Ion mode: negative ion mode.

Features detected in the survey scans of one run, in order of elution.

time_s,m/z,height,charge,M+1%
1139,162.898,1.7e1,-,-
1139,130.954,4.1e0,-,-
1139,162.985,1.3e1,-,-
1139,104.926,3.0e0,-,-
1140,158.893,7.1e0,-,-
1140,103.920,1.2e1,-,-
1140,346.857,2.0e0,-,-
1141,164.891,1.0e1,-,-
1141,206.908,7.1e0,-,-
1142,118.993,1.0e1,-,-
1142,134.864,6.7e0,-,-
1142,148.893,6.1e0,-,-
1143,146.899,8.1e0,-,-
1144,116.932,1.6e1,-,-
1144,162.900,1.6e1,-,-
1144,190.869,5.1e0,-,-
1144,190.925,2.3e1,-,-
1144,147.891,5.1e0,-,-
1144,504.707,4.1e0,-,-
1145,263.861,1.3e1,-,-
1145,161.892,1.2e1,-,-
1145,176.856,3.0e0,-,-
1145,102.951,3.3e1,-,-
1145,206.976,1.7e1,-,-
1145,217.857,1.6e1,-,-
1145,160.892,1.1e1,-,-
1145,114.943,8.1e0,-,-
1146,162.981,1.9e1,-,-
1146,132.870,8.1e0,-,-
1146,144.900,3.0e0,-,-
1146,162.888,1.5e1,-,-
1146,103.918,1.0e1,-,-
1146,103.951,2.0e0,-,-
1147,183.018,2.0e1,-,-
1147,145.879,3.0e0,-,-
1147,115.926,4.2e0,-,-
1147,495.715,3.0e0,-,-
1148,146.895,5.1e0,-,-
1148,187.856,4.1e0,-,-
1148,636.656,2.0e0,-,-
